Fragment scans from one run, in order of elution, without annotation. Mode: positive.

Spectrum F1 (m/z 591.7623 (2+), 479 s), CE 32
MZ,Intensity
569.7672,1000
570.2676,491
110.0716,203
120.0811,128
86.0965,110
519.2468,95
84.0445,78
84.0809,67
129.1026,63
538.7635,50
201.1240,47
519.7444,45
101.0708,44
136.0765,42
645.2409,40
392.1218,36
422.7061,32
496.2397,29
539.2619,28
561.2488,26
548.7560,24
112.0878,23

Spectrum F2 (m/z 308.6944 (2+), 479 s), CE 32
MZ,Intensity
299.6901,1000
152.0573,669
300.1914,345
84.0810,312
276.6874,292
262.8939,280
208.8844,236
336.2524,207
447.3214,197
190.8735,151
268.1732,148
218.8680,143
286.1944,141
277.1860,110
262.1826,100
156.0782,85
236.8807,79
163.2946,66
167.3076,66
123.0429,65
72.9368,65
101.7356,62

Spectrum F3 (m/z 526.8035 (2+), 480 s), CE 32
MZ,Intensity
526.8038,1000
517.7984,701
518.2991,338
461.2558,249
314.1826,102
110.0719,100
461.7566,91
175.1192,74
86.0966,73
351.6966,65
509.2975,58
112.0866,57
222.6562,54
470.2599,45
257.6416,43
287.1785,43
166.1141,42
464.3197,40
422.3073,40
343.1873,39
201.1239,39
84.0444,39

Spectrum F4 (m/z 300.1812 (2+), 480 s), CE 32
MZ,Intensity
137.0459,1000
291.1757,569
268.1743,274
84.0810,273
277.1793,234
334.2387,199
445.3074,183
268.6709,151
291.6762,151
200.1529,110
141.0910,95
211.1329,85
277.6773,81
282.0519,73
259.6609,72
302.0586,69
399.2995,62
316.2298,61
463.3110,54
446.3102,53
291.2470,42
335.2390,39

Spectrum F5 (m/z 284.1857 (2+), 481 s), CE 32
MZ,Intensity
275.1804,1000
242.1629,738
266.1741,582
257.1696,556
221.1600,540
248.1657,477
243.1732,464
230.1652,412
200.1552,371
236.1666,366
242.6684,333
61.0286,325
471.3291,304
215.1595,272
405.3096,256
334.2396,237
85.0286,211
302.0616,208
275.6848,207
233.1599,204
84.9601,202
243.6767,200

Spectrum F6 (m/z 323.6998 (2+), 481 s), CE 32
MZ,Intensity
314.6949,1000
315.1963,298
323.6990,223
312.1787,179
175.1196,174
110.0718,114
70.0652,95
156.0770,92
156.5931,82
208.8842,79
112.0869,79
308.9301,76
299.2024,73
218.8687,68
305.6902,55
60.0559,52
285.1711,42
157.1068,41
133.5903,40
306.1907,39
426.2799,37
317.2138,37

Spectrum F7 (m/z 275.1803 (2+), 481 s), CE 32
MZ,Intensity
213.6412,1000
236.6436,946
222.6461,620
245.6497,538
258.5946,418
435.2842,388
237.1445,374
87.0556,339
242.1638,323
230.1636,317
212.1378,259
214.1448,237
200.1538,237
389.2827,231
199.6456,227
223.1493,205
221.1608,204
275.1802,197
260.9017,193
266.1773,192
390.2706,158
226.1339,155

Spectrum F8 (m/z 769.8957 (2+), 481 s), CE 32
MZ,Intensity
769.8918,1000
129.1024,680
110.0716,655
765.3902,602
765.6426,591
120.0810,510
765.1327,403
765.8983,382
766.1514,214
235.1196,116
398.2446,95
693.0958,85
222.1239,81
400.2594,74
207.1226,74
724.6278,72
240.1370,71
724.8758,69
237.1265,63
786.3956,62
693.3494,56
139.0867,55

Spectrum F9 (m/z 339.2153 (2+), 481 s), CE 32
MZ,Intensity
84.0809,1000
330.2107,325
531.3167,235
330.7081,221
110.0720,173
307.6999,126
156.0775,123
310.9341,89
84.0453,86
112.1124,82
304.8726,76
129.1035,70
88.5642,67

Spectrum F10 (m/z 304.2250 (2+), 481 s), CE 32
MZ,Intensity
129.1381,1000
218.8682,873
112.1117,675
220.8835,460
202.8736,421
203.2233,414
295.2166,401
84.0807,386
203.8829,309
234.8980,273
72.9369,250
273.2294,241
69.0699,221
322.9547,209

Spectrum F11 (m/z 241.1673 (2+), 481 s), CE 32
MZ,Intensity
183.9124,1000
229.0005,459
105.0333,373
227.0233,359
201.9234,320
227.9386,276
243.0199,240
210.1671,211
229.9169,143
223.1599,138
211.0276,125
209.1577,106
165.9003,91
203.9375,83
259.0464,83
226.9569,72
375.0793,72
159.0649,71
212.9383,63
188.7789,62
168.9315,60
195.8077,60

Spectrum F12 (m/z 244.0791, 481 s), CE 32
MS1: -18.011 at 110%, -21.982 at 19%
MZ,Intensity
244.0765,1000
181.9180,192
226.0668,151
185.9116,112
229.9268,100
220.8866,72
84.0815,71
197.9461,69
218.8681,63
203.8806,62
215.9501,55
198.9895,55
55.9347,53

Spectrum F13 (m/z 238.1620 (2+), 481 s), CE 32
MZ,Intensity
224.0643,1000
120.0809,234
208.0704,210
225.0429,147
192.1031,115
241.9544,103
241.0349,100
208.9592,97
73.0467,88
195.9131,84
179.9201,83
224.9660,76
293.2173,75
65.0018,73
149.0605,72
84.9598,65
121.1491,62
213.5258,60
72.0814,56

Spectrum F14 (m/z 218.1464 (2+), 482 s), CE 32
MZ,Intensity
195.1436,1000
138.0916,555
218.1463,529
205.0121,338
84.0811,296
209.1412,283
152.0886,204
195.6450,172
118.0753,165
99.0802,137
131.0839,122
188.1368,103
372.2554,100
138.5939,88
161.0952,86
71.0855,80
130.0882,76
258.1517,76
187.1457,76
187.0023,72
209.6427,69
418.2570,68

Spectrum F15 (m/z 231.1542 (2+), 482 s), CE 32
MZ,Intensity
222.1488,1000
84.0809,917
217.0749,780
213.1435,730
84.9598,674
217.0309,490
161.0487,482
199.0229,311
199.0657,296
222.6510,263
192.1208,255
86.0959,236
213.6437,234
200.1525,224
129.0220,216
81.0696,213
131.0838,201
183.9130,197
93.0703,188
147.0329,181
235.0866,170
177.0080,169

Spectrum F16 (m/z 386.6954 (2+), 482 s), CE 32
MZ,Intensity
86.0966,1000
84.0445,723
110.0703,436
132.1018,428
571.4969,374
84.0814,333
210.0896,316
87.8902,312
200.1387,296
68.7694,284
101.0707,279
102.5424,263

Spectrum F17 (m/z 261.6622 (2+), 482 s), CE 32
MZ,Intensity
435.2873,1000
60.0447,757
144.0813,388
390.2608,353
216.1035,258
436.2957,214
84.0805,177
129.1030,143
247.0240,114
84.9596,113
214.9625,104
60.0387,102
135.0126,94
248.8957,74
237.7550,73
133.4312,68
123.9670,66
152.0833,64
120.0799,63

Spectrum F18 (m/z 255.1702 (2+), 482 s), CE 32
MZ,Intensity
114.1028,1000
240.9396,866
241.0324,783
337.2616,586
278.2131,562
237.1602,524
225.0427,479
246.1673,425
93.0697,365
83.0860,354
223.0612,338
84.9605,328
111.0802,233
257.0332,224
69.0703,217
159.0146,215
72.0811,213
129.0923,205
241.9483,203
196.9191,199
139.0735,184
279.2122,179

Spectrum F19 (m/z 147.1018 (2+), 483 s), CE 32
MZ,Intensity
84.0811,1000
132.9589,671
103.0549,616
119.0490,518
130.0507,503
116.9636,473
91.0552,462
84.0441,452
130.0865,439
113.9629,403
56.9425,391
102.9480,347
74.3788,327
86.9544,308
67.6223,306

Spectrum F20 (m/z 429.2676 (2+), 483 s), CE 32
MZ,Intensity
371.2505,1000
411.2570,681
81.0703,676
420.2617,622
114.1029,571
362.2431,497
402.2535,417
380.2534,413
402.7558,411
99.0810,371
72.0813,350
84.0815,318
110.0721,301
371.7498,300
420.7715,234
393.7545,218
393.2510,215
411.7643,212
322.2201,209
302.7758,191
69.0701,182

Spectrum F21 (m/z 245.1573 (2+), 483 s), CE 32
MZ,Intensity
236.1522,1000
236.6534,294
114.1030,289
81.0700,235
70.0655,216
227.1467,210
260.2019,209
194.1236,200
214.1581,186
175.1182,153
183.9129,130
165.1003,127
87.0794,114
145.0848,113
112.0869,97
152.0946,91
85.0650,87
109.0647,84
215.1309,83
158.0952,78
185.1196,76
207.1306,70

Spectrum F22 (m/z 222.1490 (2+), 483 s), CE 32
MZ,Intensity
225.0432,1000
227.0220,112
207.0321,69
222.1522,57
207.9646,34
224.9917,28
225.0839,25
84.0805,23
161.9633,21

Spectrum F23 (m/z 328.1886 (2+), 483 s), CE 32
MZ,Intensity
85.0288,1000
304.6805,705
305.1866,634
98.9841,459
295.6793,383
92.4287,365
104.6511,301

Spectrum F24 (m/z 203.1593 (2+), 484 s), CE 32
MZ,Intensity
194.1542,1000
137.1019,362
194.6559,281
129.1388,261
185.1490,183
72.0809,173
112.1121,146
370.2731,92
55.0546,79
188.9972,60
95.0855,54
71.0858,54
128.0963,53
84.9601,53
137.6033,53
298.2143,48
316.2296,42
256.1680,42
99.0800,41
180.1570,40
185.6497,37
150.1101,31

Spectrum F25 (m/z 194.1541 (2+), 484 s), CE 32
MZ,Intensity
194.1542,1000
137.1019,338
147.9658,327
185.1490,193
103.9396,155
72.0811,145
84.9596,117
165.9766,89
370.2708,81
55.0546,71
134.9583,68
137.6031,62
135.0441,60
128.0961,59
95.0854,53
87.9447,53
256.1695,51
144.1098,48
185.6494,48
315.2432,48
316.2284,44
69.0695,40

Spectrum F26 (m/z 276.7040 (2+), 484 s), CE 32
MZ,Intensity
259.1846,1000
235.1694,948
208.8848,925
218.8696,879
276.7041,594
262.9339,524
190.8746,522
84.0806,501
267.7027,422
191.8783,384
262.8841,379
54.6851,372
159.0114,359
112.1117,355
206.8692,352
217.0766,340
84.9597,331
259.6909,317
203.8814,301
306.1561,284
56.2049,253
112.5605,243

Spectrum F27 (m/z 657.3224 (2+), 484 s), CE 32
MZ,Intensity
657.3318,1000
110.0716,746
648.3215,733
648.8160,485
129.1023,418
490.2174,237
120.0812,202
426.2740,200
201.1237,179
133.0621,137
574.7903,130
138.0560,125
101.0709,110
575.2888,102
276.1566,102
653.3437,92
156.0774,89
648.5591,83
274.0940,81
195.0853,78
136.0753,77
979.3900,77

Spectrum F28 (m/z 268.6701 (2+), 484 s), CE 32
MZ,Intensity
435.2835,1000
74.0604,686
251.1376,460
223.1485,375
287.1653,319
209.1340,318
242.1663,273
390.2624,232
84.0806,231
56.0498,221
169.1006,215
436.2872,210
93.0707,198
171.0796,167
241.1603,164
167.0864,162
95.0854,157
169.0460,156
181.0999,140
141.0696,135
81.0698,130
99.0807,124

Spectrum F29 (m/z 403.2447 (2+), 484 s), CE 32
MZ,Intensity
84.0811,1000
129.1028,867
110.0716,713
84.0451,696
74.0604,451
72.0805,446
332.2186,441
386.2697,437
396.8690,420
136.0769,392
234.1482,335
424.0700,335
530.9548,284
201.3512,272
781.5219,265
58.6434,248

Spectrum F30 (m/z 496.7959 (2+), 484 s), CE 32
MZ,Intensity
110.0715,1000
201.1232,470
496.7955,443
84.0812,417
86.0964,399
398.0943,383
129.1025,337
380.0955,274
487.7894,259
88.0397,185
156.0773,178
257.1489,171
84.0443,163
474.2677,152
253.1176,140
479.3089,139
491.7746,136
474.5957,134
559.2994,133
488.2904,132
585.6537,125
81.0694,121

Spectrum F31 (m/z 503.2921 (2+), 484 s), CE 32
MZ,Intensity
110.0714,1000
70.0651,591
159.0769,411
88.0391,405
84.0445,370
136.0762,365
213.1229,282
608.2863,254
84.0812,239
201.1239,212
300.1854,175
459.2773,163
129.1026,157
86.0966,157
72.0808,151
310.1771,146
607.9669,144
405.2491,135
70.0293,130
101.0701,129
631.6281,125
141.0657,125

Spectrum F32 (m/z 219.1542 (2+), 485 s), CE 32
MZ,Intensity
205.0124,1000
187.0014,287
190.9962,140
173.0486,136
201.0488,132
139.0997,107
161.0088,89
173.0113,87
191.0583,86
175.0018,86
206.9810,66
84.9597,65
99.0803,56
84.0808,50
210.1483,48
156.9913,41
158.9947,41
188.9702,40
172.9825,39
189.0132,38
131.0860,33
153.0971,33

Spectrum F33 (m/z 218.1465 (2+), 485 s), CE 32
MZ,Intensity
205.0121,1000
206.9795,239
187.0024,225
129.0914,197
204.0161,163
84.0812,163
100.0841,148
190.0239,139
187.9762,135
161.0123,133
173.0137,129
168.1012,122
186.0091,108
100.1138,107
99.0809,96
95.2858,79
126.3332,79
51.0392,77
71.6577,73
92.1094,71

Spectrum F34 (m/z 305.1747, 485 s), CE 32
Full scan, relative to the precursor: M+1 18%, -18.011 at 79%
MZ,Intensity
305.1731,1000
287.1642,733
269.1536,581
117.0701,337
259.1706,319
241.1588,275
131.0855,262
129.0697,237
143.0853,218
227.1454,202
183.1166,188
145.1015,183
223.1498,179
218.8689,172
95.0851,168
91.0546,163
81.0700,155
105.0704,154
282.1817,152
133.0656,150
107.0491,142
93.0699,140

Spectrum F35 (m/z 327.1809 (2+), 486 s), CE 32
MZ,Intensity
327.1808,1000
304.1783,741
295.1728,381
272.1704,247
304.6796,247
110.0714,218
295.6726,205
318.1761,171
281.1752,136
272.6680,96
103.0543,75
131.0495,71
318.6762,69
263.1650,62
107.0494,55
305.1852,55
286.1674,55
281.6775,41
109.0636,38
91.0541,33
498.2841,30
350.2322,30

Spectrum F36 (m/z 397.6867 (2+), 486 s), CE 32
MZ,Intensity
86.0967,1000
120.0807,386
108.0805,325
84.0445,303
132.1022,256
591.2945,230
379.1386,192
84.0804,188
110.0719,181
302.7640,181
403.6571,161
73.6876,156
139.6929,155
506.1814,148

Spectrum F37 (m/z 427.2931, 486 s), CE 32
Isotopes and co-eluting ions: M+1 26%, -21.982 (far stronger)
MZ,Intensity
409.2814,1000
110.0716,821
84.0802,712
300.2148,519
84.0436,471

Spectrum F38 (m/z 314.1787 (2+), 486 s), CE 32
MZ,Intensity
305.1737,1000
110.0717,999
156.0772,900
275.1249,855
300.0637,799
305.6751,428
317.2132,330
282.0537,227
299.2016,220
91.0545,166
268.1161,166
296.1669,156
293.1344,146
185.0978,103
301.0605,98
270.1304,88
281.1872,81
203.1453,81
202.0379,77
177.6583,73

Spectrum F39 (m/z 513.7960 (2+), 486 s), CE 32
MZ,Intensity
398.1961,1000
513.8035,300
108.0809,264
81.0700,202
129.1026,187
352.1911,145
496.2703,133
84.0808,127
234.1486,91
99.0805,89
272.1282,86
271.1196,81
233.1423,79
204.1353,66
164.0711,65
132.0812,58
110.0715,57
226.1225,53
121.0646,47
86.0968,46
120.0805,44
102.0559,41

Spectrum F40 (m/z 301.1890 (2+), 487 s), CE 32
MZ,Intensity
110.0715,1000
137.0460,854
292.1837,759
463.3176,324
269.1819,295
292.6858,267
447.3246,204
418.2973,147
84.0811,128
260.6671,100
464.3213,92
269.6819,92
156.0775,85
336.2534,79
278.1857,69
291.6826,69
401.3153,66
111.0741,65
417.3098,62
255.1776,54
448.3221,54
261.1710,53

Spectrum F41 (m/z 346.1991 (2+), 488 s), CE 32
MZ,Intensity
346.1996,1000
328.1786,315
463.3147,271
280.1941,240
257.1917,212
186.1061,204
230.0966,170
112.1119,169
84.0802,167
127.0316,135
60.0808,91
418.2973,81
72.0805,80
334.2363,78
461.2942,77
302.8071,75
101.3555,71
83.0839,57
84.3471,51

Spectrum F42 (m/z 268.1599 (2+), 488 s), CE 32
MZ,Intensity
251.6149,1000
260.6201,592
252.1188,242
110.0714,235
365.1632,162
261.1216,156
156.0769,153
347.1571,136
230.1356,80
133.1015,77
252.6158,58
200.0586,55
229.0993,49
114.1023,48
83.0606,42
81.0705,41
383.1570,40
235.6768,39
99.0809,38
95.0606,36
87.4024,34
50.0224,31

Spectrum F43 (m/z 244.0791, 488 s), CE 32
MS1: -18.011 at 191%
MZ,Intensity
244.0768,1000
181.9156,192
226.0672,142
185.9107,136
220.8835,94
203.9206,67
50.9855,59
104.9030,59
113.1257,55
229.9333,54
72.0802,48
78.0001,47

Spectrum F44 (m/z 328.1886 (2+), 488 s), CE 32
MZ,Intensity
328.1905,1000
305.1859,899
282.1835,477
305.6891,313
336.2524,214
165.0554,202
123.0443,195
282.6851,145
119.0492,129
147.0457,126
107.0493,121
110.0714,112
304.6772,109
273.1769,66
222.1544,52
445.3148,50
295.6717,49
337.2557,45
491.3195,45
264.1712,44
125.0956,44
350.2733,40

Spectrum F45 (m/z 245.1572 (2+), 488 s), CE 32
MZ,Intensity
183.9120,1000
236.1529,864
217.9548,538
114.1026,456
70.0652,420
218.8693,398
113.0346,394
199.9434,364
81.0697,328
213.9593,303
260.2019,286
120.0808,264
236.6536,247
227.1467,244
231.9678,224
203.9359,197
214.1577,197
231.0459,196
201.9234,195
220.8843,190
104.1072,187
203.8809,169

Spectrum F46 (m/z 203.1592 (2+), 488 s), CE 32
MZ,Intensity
129.1388,1000
112.1123,623
188.9973,271
84.9595,219
194.1540,112
170.9907,89
185.0045,76
126.0554,75
161.0099,75
129.1167,59
110.9576,48
72.0811,41
188.9597,41
189.1117,41
189.9725,40
84.0809,39
126.9525,38
137.1026,36
144.9982,35
156.9647,35
108.9413,31
84.0462,31

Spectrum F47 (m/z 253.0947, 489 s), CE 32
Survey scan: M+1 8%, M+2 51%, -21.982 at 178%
MZ,Intensity
253.0917,1000
84.9595,194
208.9795,137
238.9459,131
98.9847,106
221.1161,83
193.0836,69
84.0805,65
195.0994,55

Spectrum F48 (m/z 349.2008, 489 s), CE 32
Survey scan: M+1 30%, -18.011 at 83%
MZ,Intensity
331.1920,1000
313.1794,553
295.1711,296
185.0960,233
183.1166,220
181.1010,216
211.1119,179
157.1014,175
81.0697,170
105.0700,157
171.1137,148
143.0877,141
229.1220,132
145.0664,130
155.0849,130
201.1271,127
91.0547,127
169.1026,126
84.0811,116
131.0865,115
79.0545,115
119.0872,114

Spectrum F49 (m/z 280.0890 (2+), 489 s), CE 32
MZ,Intensity
280.0857,1000
299.0616,479
221.0205,447
84.0443,434
86.0964,405
149.0237,377
247.1077,351
286.0612,349
193.1165,315
136.0773,293
84.9596,289
143.8821,269
262.6367,245
248.9022,242
409.0125,234
70.0655,233
96.9250,214

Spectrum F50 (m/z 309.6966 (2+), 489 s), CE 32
MZ,Intensity
110.0715,1000
309.6958,750
300.6913,723
84.0810,542
284.1703,293
317.2111,280
291.6856,232
301.1890,225
299.2015,207
426.2768,198
156.0764,191
129.1026,190
266.1621,181
147.1142,163
130.0876,129
208.8859,114
472.2752,100
262.8929,87
147.0786,81
218.8686,70
136.0765,65
281.1884,64

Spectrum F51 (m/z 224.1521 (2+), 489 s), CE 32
MZ,Intensity
226.0437,1000
153.1024,139
228.0229,85
208.0332,78
227.0422,74
224.1554,52
149.9619,43
167.1003,39
131.0861,28
215.1493,28
175.1183,27
195.9128,26
210.0132,22

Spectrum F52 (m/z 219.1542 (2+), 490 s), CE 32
MZ,Intensity
139.0993,1000
205.0120,920
153.0967,684
210.1489,506
84.0808,346
187.0016,291
131.0849,252
219.1554,236
201.1431,198
130.0865,179
147.1151,159
139.6006,153
210.6510,131
260.1655,121
173.0490,120
71.0856,117
99.0801,117
201.0484,111
133.1010,107
161.0105,106
129.1028,104
159.0788,103

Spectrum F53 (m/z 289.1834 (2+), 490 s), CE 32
MZ,Intensity
266.1807,1000
289.1857,649
243.1784,455
266.6816,291
243.6785,149
202.1202,143
280.1595,139
69.0701,137
110.0714,107
308.2244,93
193.1161,93
213.1146,77
259.0596,65
242.9298,60
84.0810,57
417.2921,49
202.6213,48
70.0655,44
81.0698,44
175.1177,43
85.0279,42
156.0765,42

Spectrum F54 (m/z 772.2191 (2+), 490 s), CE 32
MZ,Intensity
1521.4194,1000
110.0714,768
1522.4147,643
120.0810,537
129.1024,350
136.0750,142
767.8968,131
727.1219,116
768.1440,110
727.3817,108
319.1400,104
757.3796,104
768.4039,94
1004.5488,93
235.1201,87
945.0062,85
763.9131,84
767.6377,84
195.0865,79
767.3883,74
185.0918,68
944.5087,67

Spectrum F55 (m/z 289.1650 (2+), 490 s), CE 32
MZ,Intensity
266.1809,1000
243.1784,445
266.6813,278
202.1232,145
69.0700,140
280.1585,138
110.0715,112
308.2210,104
193.1157,90
243.6802,82
175.1191,81
259.0599,68
242.9285,56
213.1129,55
227.6572,54
171.0829,49
86.0961,47
248.1694,45
222.1573,45
280.6647,43
234.1743,42
85.0293,42

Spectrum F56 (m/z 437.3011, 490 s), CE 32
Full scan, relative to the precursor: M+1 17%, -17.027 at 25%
MZ,Intensity
437.3072,1000
84.0809,435
393.3109,138
308.2226,99
101.1076,88
86.0964,77
419.2902,47
392.2829,40
158.0439,40
131.0859,35
72.0808,31
116.0340,31
112.1119,30
81.0698,28
420.2482,26
208.1343,25
110.0722,25
99.0796,24
98.0955,21
194.1171,18
262.1809,17
203.8755,17

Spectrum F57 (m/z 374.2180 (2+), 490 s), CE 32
MZ,Intensity
374.2164,1000
110.0714,277
84.0448,205
102.0548,198
84.0807,196
426.2696,163
130.0491,140
317.2102,138
365.2149,125
129.1019,123
413.2143,87
148.0597,85
444.2931,68
299.1984,60
266.1598,45
399.0275,44
276.1551,40
356.2071,39
356.7092,36
427.4975,33
100.4240,32
85.0282,29

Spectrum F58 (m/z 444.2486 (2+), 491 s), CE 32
MZ,Intensity
435.3217,1000
400.2582,812
112.1123,470
435.8236,385
84.0807,346
426.3215,300
300.1721,233
426.8107,221
110.0718,189
129.1391,144
188.1198,138
201.1268,132
434.8105,130
81.0704,129
417.8038,117
398.2352,116
72.0806,103
200.1172,99
399.7886,86
202.1334,84
99.0810,84
129.1030,79

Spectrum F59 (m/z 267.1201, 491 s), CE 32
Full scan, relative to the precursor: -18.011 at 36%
MZ,Intensity
267.1174,1000
215.7547,183
120.0793,177
229.1276,162
105.0335,145
80.9471,143
231.0127,127
84.9594,120
84.0814,115

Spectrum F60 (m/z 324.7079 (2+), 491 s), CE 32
MZ,Intensity
306.6976,1000
315.7039,895
324.7050,479
316.2016,399
84.0806,378
307.1951,329
218.8689,273
292.7037,263
296.9518,260
70.0646,259
110.0708,243
162.1127,218
202.8729,215
309.9383,199
112.0867,191
112.1121,188
81.0697,185
308.9759,185
156.5932,184
92.1605,156
312.1774,156
175.1184,136

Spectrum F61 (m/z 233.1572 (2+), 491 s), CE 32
MZ,Intensity
152.5966,1000
209.6485,962
152.0950,508
153.1017,479
201.0454,422
114.1031,418
166.5921,361
223.6447,270
233.1579,258
202.6404,257
173.0495,248
132.5806,231
70.0651,218
71.0860,215
175.1205,207
219.0289,177
99.0806,175
167.1001,175
224.1517,170
145.5885,165
210.1509,159
132.0800,150

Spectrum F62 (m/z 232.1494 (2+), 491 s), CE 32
MZ,Intensity
152.0948,1000
232.1495,959
209.1470,819
166.0916,351
132.0789,324
223.1441,304
114.1024,299
209.6479,196
145.0865,184
202.1349,180
152.5967,158
71.0854,145
70.0653,134
175.0966,124
81.0337,118
175.1213,96
200.1421,95
133.0866,92
262.2159,84
158.0945,84
112.0866,83
99.0804,81

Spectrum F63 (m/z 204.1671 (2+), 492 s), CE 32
MZ,Intensity
181.1643,1000
195.1617,484
124.1124,245
181.6663,198
126.0551,188
190.9959,162
72.0809,155
186.1571,127
195.6621,103
95.0856,95
317.2581,91
277.2279,83
55.0548,82
130.1416,74
172.1590,69
165.1338,66
138.1097,64
189.9774,64
129.1381,54
172.9870,52
159.1169,51
103.0888,50

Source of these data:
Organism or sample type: Homo sapiens
Acquired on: Thermo Q Exactive HF-X Orbitrap
Sample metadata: clinical group: low semen quality; material: seminal plasma; birth outcome: Live birth; seminal quality: LSQ; chromatography: Reversed phase; Acquity UPLC HSS T3 C18 (100 x 2.1mm, 1.8um)
Title: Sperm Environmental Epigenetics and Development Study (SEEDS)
